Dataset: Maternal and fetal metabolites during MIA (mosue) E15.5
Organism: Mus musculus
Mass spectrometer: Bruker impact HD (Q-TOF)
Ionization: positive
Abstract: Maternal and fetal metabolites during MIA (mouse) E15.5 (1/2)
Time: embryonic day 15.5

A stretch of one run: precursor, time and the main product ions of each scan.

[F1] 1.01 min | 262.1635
# mz,I(rel)
84.070,4
85.027,20
98.973,10
140.993,3
145.048,10
148.976,4
160.996,4
177.009,7
185.083,5
189.004,4
204.115,5
217.072,6
232.978,4
262.163,100

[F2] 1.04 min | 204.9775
# mz,I(rel)
98.976,32
102.967,14
116.986,23
121.964,15
132.008,12
132.956,35
142.945,14
145.002,19
150.967,24
158.972,74
158.996,56
163.015,12
176.985,100
194.993,14

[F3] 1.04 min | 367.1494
# mz,I(rel)
156.082,38
167.095,14
183.065,12
184.075,35
188.072,31
193.003,13
230.076,28
235.981,16
236.974,26
244.998,13
247.102,26
296.092,14
365.137,14
367.150,100

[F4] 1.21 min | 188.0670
# mz,I(rel)
86.094,6
90.012,6
98.069,7
98.976,39
116.983,16
132.102,12
134.993,8
143.000,24
143.994,6
146.996,14
157.991,7
161.012,9
165.000,7
188.067,100

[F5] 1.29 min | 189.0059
# mz,I(rel)
84.958,19
86.094,15
98.972,100
116.986,45
129.976,15
132.104,26
134.990,20
142.968,12
143.007,15
143.118,35
147.043,13
161.013,30
173.026,13
189.005,23

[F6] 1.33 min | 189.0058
# mz,I(rel)
86.093,10
98.974,100
100.987,14
116.984,32
119.045,14
128.983,16
132.100,43
143.002,28
143.117,56
144.962,10
162.964,10
167.022,10
171.118,12
189.005,60

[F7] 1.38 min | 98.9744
# mz,I(rel)
98.973,100
99.041,4

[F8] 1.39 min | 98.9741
# mz,I(rel)
98.974,100

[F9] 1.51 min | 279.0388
# mz,I(rel)
98.974,55
104.994,14
148.969,15
158.998,18
173.971,12
177.008,100
189.003,30
191.010,15
195.012,23
200.983,15
207.028,13
217.000,17
237.023,22
251.045,15

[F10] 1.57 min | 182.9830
# mz,I(rel)
97.968,16
102.967,10
106.022,12
108.984,11
113.962,25
116.989,10
123.993,12
130.969,10
141.956,100
143.024,10
158.974,13
159.971,31
161.964,12
177.967,10

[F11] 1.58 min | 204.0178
# mz,I(rel)
98.974,100
116.982,28
142.953,28
144.980,19
158.014,16
158.973,54
161.029,27
161.083,13
174.985,18
176.960,19
176.979,38
177.006,37
181.005,15
195.013,27

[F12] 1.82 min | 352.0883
# mz,I(rel)
97.025,21
112.026,10
112.050,100
123.121,8
125.132,9
208.065,9
228.943,9
244.090,9
261.984,8
270.031,7
303.926,7
310.908,8
334.129,9
350.098,9

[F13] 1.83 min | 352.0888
# mz,I(rel)
97.028,21
112.050,100
130.019,8
136.051,8
170.018,9
241.035,20
266.134,14
276.007,7
281.086,8
329.184,8
339.882,12
343.426,8
346.998,8
347.961,8

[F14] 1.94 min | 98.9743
# mz,I(rel)
98.511,4
98.974,100

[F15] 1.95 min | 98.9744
# mz,I(rel)
97.965,6
98.974,100
99.042,5

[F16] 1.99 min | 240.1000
# mz,I(rel)
98.973,10
116.982,5
122.972,6
129.084,7
130.082,5
134.993,8
139.999,10
152.038,5
155.974,8
158.013,5
177.005,6
177.975,5
196.081,5
240.099,100

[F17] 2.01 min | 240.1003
# mz,I(rel)
83.049,4
116.967,5
132.929,4
140.000,4
140.996,5
151.142,5
158.999,7
166.979,4
176.024,5
193.082,5
213.081,4
221.149,5
222.115,4
240.100,100

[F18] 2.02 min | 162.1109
# mz,I(rel)
84.958,10
98.974,47
100.992,12
102.971,26
103.037,9
115.970,9
116.025,8
116.985,19
118.943,8
120.973,8
144.976,36
146.021,7
153.180,9
162.112,100

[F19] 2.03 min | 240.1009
# mz,I(rel)
98.973,32
120.076,10
121.987,11
127.975,10
140.000,34
157.979,10
158.993,20
168.079,9
176.980,9
185.036,9
198.981,13
200.011,9
218.116,13
240.101,100

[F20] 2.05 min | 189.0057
# mz,I(rel)
86.988,14
98.974,100
116.988,13
118.063,17
130.991,6
134.975,8
142.999,32
143.073,17
144.046,7
146.060,24
158.016,9
161.015,11
183.016,7
189.005,36

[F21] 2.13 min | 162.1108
# mz,I(rel)
98.975,43
113.998,14
118.932,9
119.022,16
119.982,13
121.995,15
134.030,13
134.997,9
142.936,6
144.982,24
145.005,19
145.080,6
146.018,8
162.111,100

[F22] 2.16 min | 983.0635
# mz,I(rel)
189.947,6
437.995,4
558.899,4
561.959,6
619.042,4
677.978,7
678.019,4
780.834,3
789.946,6
790.000,7
804.842,4
921.893,10
922.010,100
923.027,34

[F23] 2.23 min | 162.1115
# mz,I(rel)
84.960,30
98.974,40
100.972,7
102.969,23
116.985,26
118.938,8
120.978,8
131.004,7
136.952,10
143.063,8
144.979,21
145.008,8
146.018,10
162.111,100

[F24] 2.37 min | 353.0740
# mz,I(rel)
97.027,100
150.961,10
190.955,10
205.099,13
227.064,13
228.204,10
241.947,9
245.041,9
249.076,9
276.899,8
279.049,10
294.075,10
295.848,8
331.206,10

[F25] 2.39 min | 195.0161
# mz,I(rel)
98.972,29
107.069,8
111.985,21
116.987,18
130.965,10
135.040,17
153.960,8
153.979,12
155.944,10
155.973,100
159.002,17
173.957,10
173.986,10
177.000,11

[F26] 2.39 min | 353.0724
# mz,I(rel)
97.027,100
98.031,13
115.034,16
136.072,15
158.924,11
159.011,12
187.904,11
200.809,15
223.035,12
227.065,26
241.048,21
274.067,13
302.051,14
313.206,16

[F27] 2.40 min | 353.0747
# mz,I(rel)
97.028,100
98.031,27
98.984,9
113.032,19
187.991,10
205.034,10
221.034,14
227.062,12
250.039,9
259.071,12
295.294,12
313.021,11
313.206,12
340.820,11

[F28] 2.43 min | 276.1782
# mz,I(rel)
97.057,14
98.974,17
110.971,12
155.975,23
157.012,15
164.983,14
172.958,12
173.985,24
191.972,13
192.996,20
207.014,22
232.850,16
248.908,13
276.178,100

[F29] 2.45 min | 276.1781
# mz,I(rel)
98.978,98
100.994,33
114.950,38
128.963,38
128.986,69
132.959,93
142.956,64
155.969,46
158.995,58
176.089,46
177.003,47
207.012,100
234.953,42
255.036,33

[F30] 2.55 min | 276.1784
# mz,I(rel)
98.973,28
132.957,14
134.054,9
158.993,23
163.031,11
173.980,18
174.967,17
177.007,18
189.006,10
217.111,11
234.029,9
258.065,10
259.074,9
276.176,100

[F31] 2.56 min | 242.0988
# mz,I(rel)
98.976,100
116.987,35
140.002,68
153.983,40
155.973,30
158.013,72
165.088,44
168.997,38
174.005,29
180.990,29
197.004,42
199.984,38
208.141,30
220.017,31

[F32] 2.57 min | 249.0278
# mz,I(rel)
98.973,9
105.033,11
116.990,10
134.961,8
158.972,17
161.013,13
189.004,42
191.019,8
207.016,100
224.993,18
225.030,15
226.983,13
230.118,8
247.229,9

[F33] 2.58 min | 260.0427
# mz,I(rel)
98.975,52
134.963,11
140.002,25
158.016,35
158.998,55
177.007,100
188.989,14
195.013,20
200.024,29
208.121,12
218.091,14
218.993,27
236.959,13
237.020,23

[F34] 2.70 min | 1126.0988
# mz,I(rel)
146.061,7
188.069,73
189.073,11
205.095,100
206.098,11
207.107,4
432.972,3
591.918,4
647.150,3
716.541,3
922.017,34
923.012,12
1022.914,3
1027.800,3

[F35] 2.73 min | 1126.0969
# mz,I(rel)
118.066,5
127.837,3
144.076,3
146.058,16
159.093,5
188.068,70
189.068,8
200.043,4
205.096,100
206.104,8
677.973,4
922.012,42
923.006,4
1083.951,3

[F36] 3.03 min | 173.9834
# mz,I(rel)
114.091,10
128.019,15
130.992,9
131.950,10
132.956,100
133.959,8
142.936,14
146.061,10
146.993,11
150.008,32
150.966,10
155.973,52
158.058,10
173.985,63

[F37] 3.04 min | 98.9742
# mz,I(rel)
77.999,5
87.002,13
96.005,6
98.974,100

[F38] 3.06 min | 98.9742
# mz,I(rel)
88.003,8
90.005,7
97.003,11
98.975,100

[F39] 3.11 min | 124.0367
# mz,I(rel)
80.045,14
81.052,6
113.967,6
114.012,6
121.032,8
122.021,10
122.045,16
124.038,100

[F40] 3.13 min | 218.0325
# mz,I(rel)
98.973,83
132.956,23
136.009,17
136.043,18
139.998,17
141.044,19
142.001,20
144.099,17
158.013,22
158.995,30
175.970,19
177.007,100
195.019,42
200.026,18

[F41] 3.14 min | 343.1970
# mz,I(rel)
86.091,13
119.047,12
130.048,24
164.792,13
180.036,13
211.148,27
226.161,16
230.112,100
231.124,14
263.059,13
313.036,15
333.655,12
341.376,15
343.196,51

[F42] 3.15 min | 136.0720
# mz,I(rel)
89.013,14
98.973,6
104.018,12
109.947,15
117.930,8
123.028,14
131.971,7
136.072,100

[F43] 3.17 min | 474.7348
# mz,I(rel)
86.096,32
129.100,32
151.075,21
181.119,20
185.164,43
213.147,38
278.077,16
300.040,16
308.088,18
339.202,16
351.140,15
397.017,20
472.229,23
474.737,100

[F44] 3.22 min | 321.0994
# mz,I(rel)
84.043,50
130.048,100
131.055,15
177.031,22
179.048,17
185.036,15
205.068,25
231.039,45
235.017,18
257.073,14
281.067,21
290.086,20
319.166,16
321.098,80

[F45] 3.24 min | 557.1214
# mz,I(rel)
126.025,20
126.036,20
231.045,21
250.038,44
252.055,61
301.141,19
326.656,25
408.705,19
428.082,94
482.099,29
548.769,21
554.303,21
554.776,22
557.121,100

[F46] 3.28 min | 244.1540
# mz,I(rel)
84.081,11
85.028,17
86.099,15
98.973,25
127.041,11
132.961,14
137.134,17
163.970,12
185.082,20
195.032,13
223.001,11
237.023,11
241.107,14
244.153,100

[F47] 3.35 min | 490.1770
# mz,I(rel)
84.079,26
171.058,66
171.116,15
181.094,19
209.090,22
290.123,19
292.138,16
308.037,19
318.121,23
377.089,32
411.670,16
420.899,21
488.239,37
490.174,100

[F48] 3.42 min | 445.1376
# mz,I(rel)
86.094,30
129.103,36
138.054,45
162.022,18
170.026,48
187.142,22
213.069,45
214.074,24
299.068,41
316.097,88
317.097,29
370.111,26
442.221,16
445.135,100

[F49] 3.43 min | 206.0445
# mz,I(rel)
86.003,10
120.025,10
132.010,66
133.011,19
142.951,16
146.016,13
160.043,73
161.041,11
175.038,10
183.022,13
184.989,9
188.074,12
189.044,9
206.046,100

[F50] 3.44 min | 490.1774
# mz,I(rel)
126.035,13
129.100,9
130.050,6
168.082,5
171.059,28
171.112,6
177.035,9
290.115,13
291.116,7
349.102,7
377.087,5
436.827,7
487.277,6
490.179,100

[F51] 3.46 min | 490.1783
# mz,I(rel)
86.096,18
126.040,9
129.101,10
171.057,23
172.066,5
177.034,11
290.114,12
303.211,6
349.096,5
375.120,5
377.095,8
484.253,5
488.259,16
490.176,100

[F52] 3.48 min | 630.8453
# mz,I(rel)
129.102,25
167.082,22
213.118,20
230.108,17
240.130,33
344.164,16
359.670,15
429.268,15
496.201,15
565.450,17
589.075,18
628.791,25
629.321,27
630.844,100

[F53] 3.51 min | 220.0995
# mz,I(rel)
98.976,8
99.981,10
105.000,10
120.079,11
130.065,11
148.040,28
156.066,11
174.055,9
176.039,10
177.005,9
195.979,9
198.959,10
202.061,12
220.098,100

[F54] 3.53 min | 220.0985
# mz,I(rel)
86.093,17
98.975,29
116.985,20
130.084,12
131.841,12
136.077,9
152.025,10
174.057,15
176.069,11
177.006,27
178.006,11
195.015,12
207.076,12
220.102,100

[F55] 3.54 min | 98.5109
# mz,I(rel)
77.991,74
82.997,79
87.005,100

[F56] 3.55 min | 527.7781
# mz,I(rel)
86.095,7
129.100,27
142.120,7
171.111,8
187.143,50
215.137,14
230.145,7
240.098,7
453.914,6
524.961,98
525.291,100
525.627,45
525.966,15
527.784,38

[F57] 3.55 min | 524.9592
# mz,I(rel)
86.094,7
129.101,18
166.060,4
171.112,5
175.116,4
187.143,32
188.147,5
215.140,12
237.136,5
240.137,5
303.211,4
453.908,5
498.987,5
524.960,100

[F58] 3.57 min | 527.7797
# mz,I(rel)
129.101,40
142.123,15
171.114,10
187.142,29
231.092,9
454.245,13
471.178,8
518.948,8
524.772,17
524.958,100
525.296,85
525.628,41
526.241,12
527.782,51

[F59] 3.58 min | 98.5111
# mz,I(rel)
77.999,100
87.003,48
88.024,36

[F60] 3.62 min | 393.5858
# mz,I(rel)
136.060,100
159.089,5
172.083,7
178.081,4
187.144,6
210.112,7
216.034,4
229.085,5
232.076,7
243.091,14
313.187,4
341.114,6
348.070,31
359.136,11

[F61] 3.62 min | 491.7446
# mz,I(rel)
136.063,37
213.123,100
226.121,17
240.049,16
310.115,19
326.205,16
343.153,15
423.199,20
424.416,16
442.455,15
469.982,15
481.197,16
487.753,16
489.262,41

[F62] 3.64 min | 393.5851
# mz,I(rel)
84.080,10
136.060,100
137.066,5
157.098,5
184.089,6
190.100,7
210.101,9
215.135,9
243.085,13
252.171,5
316.144,5
348.069,34
349.074,9
359.138,7

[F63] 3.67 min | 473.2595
# mz,I(rel)
86.098,21
106.047,17
129.097,31
173.091,12
177.097,13
187.144,100
215.137,83
240.098,11
241.132,16
273.143,11
402.225,13
421.710,16
466.756,12
470.240,12

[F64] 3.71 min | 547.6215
# mz,I(rel)
86.096,16
129.100,14
147.074,8
183.151,6
201.116,6
240.102,7
240.135,6
266.155,6
291.134,7
481.766,6
536.263,6
536.610,6
542.293,8
547.625,100

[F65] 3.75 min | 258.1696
# mz,I(rel)
85.027,16
86.030,5
116.987,8
155.972,12
173.983,10
177.009,6
184.986,5
192.988,5
194.980,6
196.995,5
237.819,7
246.075,6
254.165,7
258.169,100

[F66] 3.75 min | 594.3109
# mz,I(rel)
130.048,17
171.114,15
240.099,17
258.149,16
333.199,18
414.199,15
418.758,19
590.646,19
590.994,16
591.277,42
591.325,46
591.639,15
592.285,22
594.313,100

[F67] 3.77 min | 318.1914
# mz,I(rel)
115.096,10
120.078,16
130.091,13
155.084,16
160.018,10
174.033,10
201.113,20
217.082,11
224.072,13
225.039,10
256.151,10
258.969,12
314.801,9
318.192,100

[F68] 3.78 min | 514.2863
# mz,I(rel)
157.096,17
185.091,16
217.118,54
298.174,8
409.224,8
457.514,17
511.286,9
511.530,10
511.778,11
512.029,10
512.217,8
512.298,16
512.764,9
514.284,100

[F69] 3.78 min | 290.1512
# mz,I(rel)
104.053,28
106.047,10
120.077,27
125.032,11
129.099,10
130.085,15
137.059,13
145.027,10
155.082,17
159.040,17
170.021,14
192.067,11
288.134,11
290.155,100

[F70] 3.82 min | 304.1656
# mz,I(rel)
106.047,13
159.091,16
172.116,9
178.982,9
188.068,22
205.096,68
206.100,9
233.021,12
257.158,9
261.025,9
287.140,14
289.136,10
302.197,48
304.166,100

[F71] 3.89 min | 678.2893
# mz,I(rel)
147.091,85
232.132,19
238.118,20
395.091,19
446.686,19
448.234,20
490.827,18
501.146,23
591.792,20
632.092,19
674.780,19
674.851,20
675.579,20
678.292,100

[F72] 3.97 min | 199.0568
# mz,I(rel)
98.976,10
116.984,3
118.964,2
140.002,8
156.971,6
157.974,3
158.995,15
174.986,4
175.985,6
176.992,7
179.026,2
181.971,4
195.015,8
199.055,100

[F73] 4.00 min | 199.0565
# mz,I(rel)
98.973,40
105.004,11
116.980,9
124.988,12
139.980,8
148.122,9
154.092,11
158.009,33
159.001,13
174.973,7
175.099,16
177.015,11
195.014,16
199.057,100

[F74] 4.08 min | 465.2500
# mz,I(rel)
84.078,26
86.096,20
102.053,26
127.049,15
129.100,15
147.126,15
187.105,39
215.104,16
272.121,43
379.225,32
387.150,17
394.147,16
444.274,17
465.250,100

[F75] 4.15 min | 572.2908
# mz,I(rel)
86.094,16
104.052,9
113.073,9
120.083,10
129.101,24
171.108,10
198.164,9
199.106,27
227.098,26
442.212,9
505.925,10
569.326,11
570.332,9
572.290,100

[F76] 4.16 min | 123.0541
# mz,I(rel)
79.019,7
99.947,5
105.031,5
109.942,3
113.963,4
115.942,7
121.027,3
123.054,100

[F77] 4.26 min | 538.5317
# mz,I(rel)
104.054,11
116.069,14
129.101,28
215.138,14
308.093,16
323.127,11
394.170,11
498.492,32
507.489,11
510.001,11
520.261,11
534.030,11
536.965,11
538.534,100

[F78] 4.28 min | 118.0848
# mz,I(rel)
100.071,5
118.086,100

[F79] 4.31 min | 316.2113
# mz,I(rel)
81.068,8
99.077,16
120.079,33
132.103,9
135.005,7
149.058,8
211.195,8
216.879,7
222.109,7
244.983,6
257.086,10
296.101,7
314.209,12
316.209,100

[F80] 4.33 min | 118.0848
# mz,I(rel)
117.047,5
117.070,17
118.062,14
118.086,100

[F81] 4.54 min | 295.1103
# mz,I(rel)
102.036,18
120.077,26
136.056,8
142.950,9
166.088,24
177.085,8
185.045,8
192.098,26
206.066,12
219.075,11
222.007,8
229.007,10
293.139,10
295.108,100

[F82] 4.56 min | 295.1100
# mz,I(rel)
102.037,17
113.063,11
120.079,55
132.078,9
166.089,10
175.977,9
178.946,8
192.101,14
207.059,12
208.080,9
243.992,9
249.107,9
267.010,9
295.111,100

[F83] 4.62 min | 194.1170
# mz,I(rel)
97.989,10
112.110,12
120.071,14
131.002,15
132.995,15
135.040,48
140.035,10
141.022,11
142.036,12
161.063,17
170.061,11
177.109,11
180.926,14
194.118,100

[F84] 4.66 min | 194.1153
# mz,I(rel)
102.965,10
120.086,10
131.001,19
135.041,30
147.000,9
153.977,11
164.054,14
172.983,16
174.990,10
176.033,12
177.040,10
178.137,11
182.053,13
194.114,100

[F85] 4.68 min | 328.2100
# mz,I(rel)
85.025,13
144.099,10
167.109,12
187.093,10
225.079,11
225.192,9
245.152,11
250.052,8
267.047,8
306.956,8
311.085,10
311.115,9
326.196,8
328.208,100

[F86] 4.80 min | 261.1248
# mz,I(rel)
81.067,10
82.065,9
83.016,7
98.972,9
100.117,11
157.108,15
158.100,44
158.999,8
172.075,10
215.064,15
244.096,9
246.047,9
254.860,13
261.127,100

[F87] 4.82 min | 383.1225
# mz,I(rel)
147.062,13
154.092,16
156.982,13
173.968,17
216.993,14
229.123,22
231.075,13
296.688,13
323.027,12
324.182,12
327.139,12
348.064,12
365.110,12
383.123,100

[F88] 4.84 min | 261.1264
# mz,I(rel)
100.109,6
112.109,12
116.051,6
132.010,14
152.994,6
158.011,7
158.100,41
162.022,8
177.006,16
195.022,9
195.055,5
237.031,11
244.098,7
261.126,100

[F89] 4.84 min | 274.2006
# mz,I(rel)
85.030,35
131.107,10
137.074,13
177.003,8
187.127,11
190.014,9
214.990,10
215.108,9
215.128,20
220.965,15
250.043,10
252.126,10
252.144,10
274.201,100

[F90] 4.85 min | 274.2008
# mz,I(rel)
85.027,11
121.099,15
128.986,11
132.003,11
149.132,12
154.998,14
167.104,12
188.066,11
213.149,14
216.125,11
223.069,11
230.047,18
272.037,14
274.198,100

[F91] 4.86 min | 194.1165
# mz,I(rel)
107.969,10
120.082,9
125.099,10
135.042,31
135.082,5
152.939,8
153.975,15
157.991,7
160.045,15
165.090,9
177.112,9
183.008,19
194.118,100
